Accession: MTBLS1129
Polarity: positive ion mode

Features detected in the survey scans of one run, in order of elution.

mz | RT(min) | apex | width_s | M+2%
227.069 | 0.73 | 5.4e3 | 4 | -
248.149 | 0.74 | 3.1e4 | 6 | -
141.960 | 0.74 | 3.0e4 | 77 | -
128.951 | 0.74 | 2.0e4 | 209 | -
236.070 | 0.74 | 1.7e4 | 7 | -
203.034 | 0.75 | 5.5e3 | 9 | -
273.955 | 0.76 | 6.6e3 | 13 | -
165.047 | 0.76 | 5.5e3 | 11 | -
236.073 | 0.77 | 1.7e4 | 3 | -
118.122 | 0.77 | 5.8e3 | 14 | -
206.048 | 0.79 | 1.1e4 | 5 | -
213.511 | 0.81 | 5.4e3 | 7 | -
262.060 | 0.82 | 7.7e3 | 10 | -
180.540 | 0.82 | 7.7e3 | 7 | -
181.026 | 0.82 | 6.6e3 | 4 | -
347.039 | 0.83 | 1.5e4 | 6 | -
313.051 | 0.83 | 2.8e4 | 6 | 16
203.008 | 0.83 | 1.4e4 | 4 | -
380.996 | 0.83 | 1.2e4 | 7 | -
196.986 | 0.83 | 1.2e4 | 6 | -
323.544 | 0.83 | 6.9e3 | 5 | -
192.009 | 0.84 | 1.5e4 | 6 | -
364.064 | 0.84 | 1.4e4 | 8 | -
210.018 | 0.84 | 1.2e4 | 6 | -
133.049 | 0.84 | 5.5e3 | 6 | -
388.066 | 0.84 | 5.4e3 | 6 | -
344.999 | 0.84 | 5.1e3 | 4 | -
113.036 | 0.84 | 7.1e4 | 6 | -
171.536 | 0.84 | 4.2e4 | 6 | -
264.051 | 0.84 | 3.2e4 | 5 | -
162.530 | 0.84 | 2.9e4 | 6 | -
346.019 | 0.84 | 1.6e4 | 6 | -
573.097 | 0.84 | 1.2e4 | 4 | 7
386.085 | 0.84 | 8.2e3 | 4 | -
412.981 | 0.84 | 7.0e3 | 7 | -
151.022 | 0.84 | 6.6e3 | 3 | -
395.049 | 0.84 | 5.4e3 | 5 | -
405.059 | 0.85 | 1.9e4 | 4 | -
283.024 | 0.85 | 1.5e4 | 6 | -
196.989 | 0.85 | 1.3e4 | 3 | -
590.088 | 0.85 | 6.0e3 | 4 | -
625.064 | 0.85 | 5.9e3 | 4 | 13
527.091 | 0.85 | 5.5e3 | 4 | -
251.084 | 0.85 | 5.4e3 | 4 | -
464.097 | 0.86 | 1.3e4 | 3 | -
204.063 | 0.86 | 8.6e3 | 4 | -
95.050 | 0.87 | 3.1e4 | 5 | -
91.055 | 0.87 | 3.1e4 | 4 | -
118.066 | 0.87 | 8.4e3 | 3 | -
121.065 | 0.87 | 7.4e3 | 4 | -
317.998 | 0.87 | 6.2e3 | 4 | -
266.033 | 0.87 | 2.3e4 | 4 | -
230.187 | 0.90 | 4.4e4 | 6 | -
344.058 | 0.91 | 6.7e3 | 5 | -
322.076 | 0.91 | 6.4e3 | 5 | -
189.007 | 0.92 | 2.6e4 | 3 | -
272.956 | 0.92 | 5.4e3 | 3 | -
173.029 | 0.92 | 6.7e3 | 4 | -
132.102 | 0.93 | 2.3e4 | 3 | -
86.098 | 0.93 | 2.0e4 | 3 | -
279.092 | 0.94 | 9.1e3 | 19 | -
248.149 | 0.95 | 2.2e4 | 7 | -
218.151 | 0.97 | 7.3e3 | 23 | -
118.122 | 0.97 | 5.2e3 | 5 | -
176.038 | 0.98 | 1.4e4 | 4 | -
347.148 | 1.00 | 1.3e4 | 3 | 5
319.154 | 1.00 | 1.0e4 | 3 | -
200.076 | 1.00 | 7.1e3 | 4 | -
132.102 | 1.01 | 7.2e4 | 3 | -
216.056 | 1.01 | 5.5e4 | 2 | -
86.098 | 1.01 | 3.4e4 | 2 | -
301.143 | 1.01 | 1.2e4 | 3 | -
432.235 | 1.01 | 1.1e4 | 2 | -
234.065 | 1.01 | 8.6e3 | 4 | -
470.182 | 1.01 | 7.7e3 | 3 | -
399.111 | 1.01 | 7.3e3 | 3 | -
300.007 | 1.01 | 7.2e3 | 4 | -
275.090 | 1.01 | 6.6e3 | 4 | -
233.043 | 1.01 | 7.4e3 | 4 | -
241.981 | 1.02 | 4.0e4 | 2 | -
88.952 | 1.02 | 2.9e4 | 2 | -
198.941 | 1.02 | 2.0e4 | 1 | -
77.039 | 1.02 | 2.0e4 | 2 | -
88.021 | 1.02 | 1.5e4 | 2 | -
318.878 | 1.02 | 1.3e4 | 3 | -
194.153 | 1.02 | 1.3e4 | 205 | -
350.834 | 1.02 | 1.2e4 | 2 | -
231.908 | 1.02 | 1.2e4 | 2 | -
151.034 | 1.02 | 1.1e4 | 2 | -
259.992 | 1.02 | 9.4e3 | 3 | -
91.052 | 1.02 | 8.8e3 | 2 | -
280.094 | 1.02 | 7.8e3 | 2 | -
193.068 | 1.03 | 7.6e3 | 6 | -
385.128 | 1.04 | 4.4e4 | 6 | -
170.065 | 1.04 | 1.8e4 | 6 | -
136.064 | 1.04 | 1.1e4 | 6 | -
651.105 | 1.04 | 8.9e3 | 6 | -
327.057 | 1.05 | 9.2e3 | 7 | -
298.571 | 1.05 | 5.9e3 | 4 | -
326.057 | 1.05 | 6.1e4 | 4 | -
613.159 | 1.05 | 2.8e4 | 5 | 12
345.032 | 1.05 | 2.3e4 | 5 | -
484.115 | 1.05 | 1.7e4 | 4 | 11
318.071 | 1.05 | 7.8e3 | 3 | -
130.050 | 1.05 | 7.3e3 | 4 | -
337.042 | 1.06 | 6.4e3 | 5 | -
355.074 | 1.06 | 5.9e3 | 4 | -
220.023 | 1.07 | 5.1e3 | 6 | -
279.096 | 1.08 | 6.7e3 | 8 | -
189.008 | 1.11 | 7.6e3 | 3 | -
158.962 | 1.11 | 7.5e3 | 25 | -
232.927 | 1.14 | 6.3e3 | 44 | -
220.026 | 1.14 | 5.7e3 | 7 | -
130.967 | 1.17 | 1.6e4 | 77 | -
272.936 | 1.18 | 5.2e3 | 3 | -
158.027 | 1.19 | 2.8e4 | 181 | -
236.070 | 1.19 | 2.8e4 | 9 | -
255.945 | 1.19 | 9.1e3 | 8 | -
156.041 | 1.20 | 7.7e3 | 76 | -
218.977 | 1.21 | 5.2e3 | 6 | -
257.979 | 1.24 | 6.6e3 | 7 | -
255.942 | 1.24 | 8.2e3 | 2 | -
236.073 | 1.25 | 3.0e4 | 6 | -
220.023 | 1.25 | 6.3e3 | 17 | -
268.103 | 1.26 | 5.3e4 | 4 | 2
136.062 | 1.26 | 2.1e4 | 5 | -
290.086 | 1.27 | 1.3e4 | 5 | -
185.115 | 1.27 | 6.0e3 | 17 | -
255.945 | 1.28 | 8.9e3 | 2 | -
348.069 | 1.28 | 8.6e3 | 6 | -
185.023 | 1.29 | 5.9e3 | 3 | -
218.148 | 1.30 | 1.5e4 | 5 | -
159.969 | 1.31 | 1.0e4 | 76 | -
257.975 | 1.32 | 7.1e3 | 4 | -
279.092 | 1.34 | 6.6e3 | 11 | -
272.936 | 1.35 | 5.3e3 | 13 | -
255.945 | 1.36 | 9.9e3 | 25 | -
220.026 | 1.37 | 6.3e3 | 8 | -
214.090 | 1.37 | 7.3e4 | 203 | -
236.070 | 1.38 | 3.1e4 | 7 | -
257.979 | 1.38 | 7.1e3 | 10 | -
218.977 | 1.38 | 5.1e3 | 6 | -
112.006 | 1.40 | 5.4e3 | 71 | -
308.046 | 1.45 | 1.1e4 | 3 | -
279.096 | 1.45 | 6.0e3 | 3 | -
306.081 | 1.47 | 2.3e4 | 7 | -
308.047 | 1.47 | 1.2e4 | 6 | -
292.073 | 1.48 | 3.8e4 | 8 | -
229.155 | 1.48 | 7.6e3 | 4 | -
322.054 | 1.48 | 6.5e3 | 8 | -
135.030 | 1.48 | 5.8e3 | 6 | -
220.999 | 1.48 | 2.9e4 | 6 | -
284.099 | 1.48 | 1.9e4 | 6 | -
119.035 | 1.48 | 1.2e4 | 6 | -
269.089 | 1.48 | 7.8e3 | 2 | -
574.161 | 1.49 | 1.4e4 | 4 | -
309.043 | 1.49 | 8.4e3 | 9 | -
370.031 | 1.49 | 6.5e3 | 6 | -
353.040 | 1.49 | 4.2e4 | 6 | -
159.028 | 1.49 | 1.8e4 | 9 | -
559.392 | 1.49 | 1.2e4 | 3 | -
412.077 | 1.49 | 7.1e3 | 7 | -
154.022 | 1.49 | 6.7e3 | 7 | -
371.051 | 1.50 | 1.4e4 | 6 | -
193.003 | 1.50 | 8.3e3 | 6 | -
237.989 | 1.50 | 6.0e3 | 4 | -
388.038 | 1.50 | 5.9e3 | 6 | -
482.996 | 1.50 | 5.2e3 | 6 | -
599.086 | 1.52 | 5.1e4 | 1 | -
241.980 | 1.52 | 3.8e4 | 1 | -
316.054 | 1.52 | 3.3e4 | 1 | -
362.889 | 1.52 | 3.0e4 | 2 | -
88.952 | 1.52 | 2.5e4 | 1 | -
141.001 | 1.52 | 2.3e4 | 2 | -
285.103 | 1.52 | 1.6e4 | 2 | -
188.920 | 1.52 | 1.4e4 | 1 | -
198.939 | 1.52 | 1.3e4 | 1 | -
318.877 | 1.52 | 1.1e4 | 2 | -
163.027 | 1.52 | 1.1e4 | 1 | -
350.836 | 1.52 | 1.1e4 | 3 | -
100.111 | 1.52 | 9.5e3 | 1 | -
299.043 | 1.52 | 9.4e3 | 2 | -
288.065 | 1.52 | 9.0e3 | 1 | -
151.035 | 1.52 | 7.2e3 | 33 | -
368.844 | 1.52 | 7.0e3 | 2 | -
467.022 | 1.52 | 5.2e3 | 1 | -
279.092 | 1.54 | 7.0e3 | 9 | -
195.965 | 1.56 | 5.2e3 | 5 | -
110.009 | 1.57 | 3.2e4 | 76 | -
272.933 | 1.61 | 5.5e3 | 8 | -
232.930 | 1.61 | 6.4e3 | 2 | -
218.974 | 1.63 | 5.3e3 | 3 | -
195.965 | 1.64 | 5.1e3 | 2 | -
236.070 | 1.65 | 3.0e4 | 10 | -
173.078 | 1.68 | 2.2e4 | 5 | -
203.034 | 1.69 | 1.1e4 | 50 | -
215.093 | 1.70 | 7.7e3 | 124 | -
232.927 | 1.70 | 6.1e3 | 10 | -
220.023 | 1.71 | 7.2e3 | 21 | -
236.070 | 1.72 | 2.9e4 | 2 | -
220.026 | 1.72 | 7.5e3 | 6 | -
187.056 | 1.72 | 6.3e3 | 51 | -
79.019 | 1.72 | 8.2e3 | 52 | -
272.933 | 1.72 | 5.3e3 | 8 | -
118.123 | 1.73 | 1.0e4 | 49 | -
273.955 | 1.74 | 1.6e4 | 52 | -
257.979 | 1.74 | 7.7e3 | 6 | -
128.019 | 1.74 | 2.4e4 | 77 | -
272.936 | 1.74 | 5.1e3 | 3 | -
160.987 | 1.75 | 1.5e4 | 53 | -
290.945 | 1.75 | 9.5e3 | 51 | -
255.942 | 1.75 | 8.4e3 | 3 | -
257.975 | 1.76 | 7.5e3 | 2 | -
134.117 | 1.77 | 1.3e4 | 8 | -
293.074 | 1.78 | 6.2e3 | 4 | -
188.066 | 1.78 | 7.5e4 | 3 | -
123.053 | 1.78 | 8.7e3 | 2 | -
279.096 | 1.79 | 6.4e3 | 2 | -
309.165 | 1.79 | 6.3e3 | 3 | -
328.143 | 1.79 | 5.2e3 | 3 | -
350.659 | 1.80 | 6.8e3 | 3 | -
255.945 | 1.81 | 1.0e4 | 12 | -
285.667 | 1.82 | 5.4e3 | 3 | -
412.255 | 1.82 | 5.3e3 | 3 | -
176.555 | 1.83 | 5.4e3 | 74 | -
192.066 | 1.84 | 1.3e4 | 3 | -
209.091 | 1.84 | 7.1e3 | 3 | -
272.936 | 1.84 | 5.6e3 | 3 | -
167.013 | 1.85 | 1.1e4 | 23 | -
146.060 | 1.85 | 7.8e3 | 3 | -
321.109 | 1.85 | 9.9e3 | 2 | -
603.260 | 1.85 | 9.8e3 | 2 | -
280.674 | 1.87 | 1.8e4 | 2 | -
299.647 | 1.87 | 5.4e3 | 2 | -
355.040 | 1.87 | 3.2e4 | 2 | -
630.083 | 1.87 | 3.0e4 | 2 | 10
542.067 | 1.87 | 2.9e4 | 2 | -
327.060 | 1.87 | 2.6e4 | 2 | -
653.109 | 1.87 | 2.0e4 | 2 | -
334.519 | 1.87 | 1.4e4 | 2 | -
668.029 | 1.87 | 1.2e4 | 2 | -
338.047 | 1.87 | 9.8e3 | 2 | -
271.670 | 1.87 | 9.5e3 | 3 | -
388.009 | 1.87 | 9.5e3 | 3 | -
346.537 | 1.87 | 8.3e3 | 1 | -
397.013 | 1.87 | 7.4e3 | 2 | -
560.340 | 1.87 | 6.9e3 | 3 | -
263.354 | 1.87 | 6.7e3 | 2 | -
330.059 | 1.87 | 5.4e3 | 5 | -
112.051 | 1.88 | 2.9e4 | 2 | -
691.064 | 1.88 | 5.9e3 | 3 | -
152.058 | 1.88 | 5.1e4 | 2 | -
354.030 | 1.88 | 3.1e4 | 2 | -
669.104 | 1.88 | 2.7e4 | 2 | -
153.041 | 1.88 | 1.4e4 | 2 | -
335.057 | 1.88 | 9.7e3 | 2 | -
556.002 | 1.88 | 9.5e3 | 2 | -
518.055 | 1.88 | 8.4e3 | 2 | -
363.034 | 1.88 | 6.9e3 | 2 | -
479.581 | 1.89 | 3.1e4 | 2 | -
498.557 | 1.89 | 1.8e4 | 2 | -
307.065 | 1.89 | 6.2e3 | 2 | -
263.071 | 1.89 | 1.9e4 | 4 | -
499.049 | 1.89 | 9.0e3 | 5 | -
517.529 | 1.89 | 6.5e3 | 2 | -
487.578 | 1.89 | 5.7e3 | 3 | -
263.068 | 1.90 | 2.0e4 | 4 | -
310.176 | 1.90 | 1.5e4 | 6 | -
487.038 | 1.90 | 5.8e3 | 2 | -
654.093 | 1.90 | 4.8e4 | 2 | 6
355.532 | 1.90 | 7.5e3 | 3 | -
388.502 | 1.90 | 6.5e3 | 2 | -
245.061 | 1.90 | 6.1e3 | 3 | -
95.050 | 1.91 | 5.5e4 | 2 | -
250.038 | 1.91 | 4.9e4 | 2 | -
118.066 | 1.91 | 4.9e4 | 2 | -
120.337 | 1.91 | 3.9e4 | 2 | -
149.060 | 1.91 | 3.3e4 | 3 | -
369.111 | 1.91 | 2.4e4 | 2 | -
102.046 | 1.91 | 2.2e4 | 2 | -
91.054 | 1.91 | 2.1e4 | 2 | -
119.073 | 1.91 | 1.7e4 | 2 | -
131.049 | 1.91 | 1.4e4 | 2 | -
93.070 | 1.91 | 1.4e4 | 2 | -
267.029 | 1.91 | 1.3e4 | 3 | -
188.068 | 1.91 | 1.2e4 | 3 | -
692.043 | 1.91 | 1.2e4 | 2 | -
77.039 | 1.91 | 1.1e4 | 2 | -
302.002 | 1.91 | 9.5e3 | 3 | -
204.034 | 1.91 | 9.4e3 | 2 | -
333.990 | 1.91 | 9.1e3 | 2 | -
572.140 | 1.91 | 6.9e3 | 2 | -
245.058 | 1.91 | 6.7e3 | 3 | -
117.057 | 1.91 | 5.3e3 | 3 | -
210.051 | 1.91 | 5.1e3 | 3 | -
234.062 | 1.91 | 8.1e3 | 3 | -
491.586 | 1.92 | 1.2e4 | 2 | -
279.096 | 1.92 | 9.4e3 | 3 | -
550.117 | 1.92 | 8.0e3 | 2 | -
510.561 | 1.92 | 7.7e3 | 2 | -
439.596 | 1.92 | 6.7e3 | 2 | -
589.138 | 1.92 | 1.4e4 | 2 | -
306.051 | 1.93 | 1.5e4 | 2 | -
573.144 | 1.93 | 1.3e4 | 2 | -
462.101 | 1.93 | 1.0e4 | 2 | -
314.048 | 1.93 | 6.2e3 | 2 | -
320.098 | 1.93 | 5.1e4 | 2 | -
670.091 | 1.93 | 5.7e3 | 5 | -
367.150 | 1.94 | 3.4e4 | 2 | -
336.069 | 1.94 | 8.7e3 | 2 | -
244.165 | 1.94 | 7.4e3 | 3 | -
308.686 | 1.94 | 7.5e3 | 2 | -
483.274 | 1.94 | 6.7e3 | 2 | -
459.599 | 1.96 | 8.2e3 | 1 | -
240.102 | 1.96 | 1.5e4 | 2 | -
398.177 | 1.96 | 6.6e3 | 2 | -
136.062 | 1.97 | 2.7e4 | 2 | -
251.097 | 1.97 | 1.1e4 | 2 | -
279.092 | 1.97 | 8.1e3 | 9 | -
342.167 | 1.97 | 7.8e3 | 3 | -
526.179 | 1.97 | 5.2e3 | 2 | -
282.569 | 1.97 | 5.0e3 | 2 | -
263.596 | 1.97 | 3.4e4 | 2 | -
574.128 | 1.97 | 1.6e4 | 2 | -
306.542 | 1.97 | 7.9e3 | 1 | -
299.081 | 1.97 | 6.9e3 | 2 | -
509.221 | 1.98 | 1.5e4 | 2 | -
328.695 | 1.98 | 1.2e4 | 2 | -
408.221 | 1.98 | 9.5e3 | 1 | -
305.086 | 1.98 | 6.6e3 | 2 | -
487.240 | 1.99 | 9.5e3 | 2 | -
370.205 | 1.99 | 6.0e3 | 2 | -
237.087 | 2.00 | 8.2e3 | 1 | -
612.757 | 2.00 | 7.8e3 | 2 | -
546.807 | 2.01 | 2.1e4 | 2 | -
601.769 | 2.01 | 8.0e3 | 2 | -
565.781 | 2.01 | 5.2e3 | 2 | -
377.523 | 2.01 | 1.1e4 | 2 | -
374.881 | 2.01 | 7.9e3 | 2 | -
298.044 | 2.02 | 7.5e4 | 1 | -
316.054 | 2.02 | 3.1e4 | 1 | -
88.952 | 2.02 | 2.3e4 | 1 | -
198.940 | 2.02 | 1.7e4 | 2 | -
318.877 | 2.02 | 1.3e4 | 2 | -
188.918 | 2.02 | 1.2e4 | 2 | -
77.039 | 2.02 | 1.0e4 | 2 | -
231.907 | 2.02 | 8.1e3 | 10 | -
100.111 | 2.02 | 7.7e3 | 1 | -
259.988 | 2.02 | 7.7e3 | 3 | -
368.846 | 2.02 | 6.8e3 | 2 | -
280.096 | 2.02 | 6.7e3 | 2 | -
176.554 | 2.02 | 5.9e3 | 22 | -
255.942 | 2.04 | 1.3e4 | 7 | -
236.070 | 2.04 | 8.2e3 | 5 | -
472.241 | 2.06 | 3.1e4 | 3 | -
137.045 | 2.06 | 7.4e3 | 2 | -
255.595 | 2.06 | 7.3e3 | 3 | -
472.236 | 2.06 | 2.2e4 | 3 | -
185.023 | 2.06 | 8.4e3 | 65 | -
273.058 | 2.06 | 6.3e3 | 2 | -
70.013 | 2.07 | 5.6e3 | 90 | -
218.977 | 2.07 | 5.4e3 | 5 | -
295.130 | 2.07 | 8.4e3 | 2 | -
360.201 | 2.08 | 2.4e4 | 2 | -
318.168 | 2.08 | 7.0e3 | 2 | -
218.151 | 2.08 | 6.7e3 | 4 | -
417.712 | 2.08 | 6.6e3 | 2 | -
220.117 | 2.11 | 2.7e4 | 2 | -
279.168 | 2.11 | 2.7e4 | 2 | -
242.100 | 2.11 | 9.4e3 | 2 | -
295.524 | 2.11 | 5.3e3 | 3 | -
424.196 | 2.15 | 1.5e4 | 3 | -
300.690 | 2.15 | 6.1e3 | 2 | -
247.128 | 2.15 | 1.6e4 | 2 | -
450.262 | 2.15 | 6.8e3 | 2 | -
236.073 | 2.15 | 6.7e3 | 4 | -
128.019 | 2.16 | 1.5e4 | 112 | -
431.869 | 2.17 | 9.1e3 | 2 | -
635.803 | 2.17 | 6.9e3 | 2 | -
154.990 | 2.17 | 6.4e3 | 117 | -
431.529 | 2.17 | 1.3e4 | 3 | -
232.154 | 2.17 | 1.2e4 | 2 | -
218.151 | 2.18 | 7.7e3 | 28 | -
272.936 | 2.18 | 6.9e3 | 3 | -
349.145 | 2.19 | 5.5e3 | 2 | -
343.126 | 2.19 | 7.3e3 | 2 | -
207.110 | 2.20 | 6.1e3 | 2 | -
201.043 | 2.20 | 1.1e4 | 2 | -
118.122 | 2.21 | 6.9e3 | 21 | -
257.975 | 2.22 | 6.3e3 | 9 | -
334.160 | 2.22 | 5.8e3 | 2 | -
417.244 | 2.22 | 3.9e4 | 2 | -
297.169 | 2.22 | 2.4e4 | 2 | -
482.759 | 2.22 | 1.9e4 | 2 | -
233.155 | 2.22 | 9.9e3 | 2 | -
384.183 | 2.23 | 6.0e3 | 2 | -
365.213 | 2.23 | 4.7e4 | 2 | -
517.256 | 2.23 | 7.3e3 | 3 | -
472.755 | 2.23 | 5.8e3 | 2 | -
302.195 | 2.24 | 3.6e4 | 2 | -
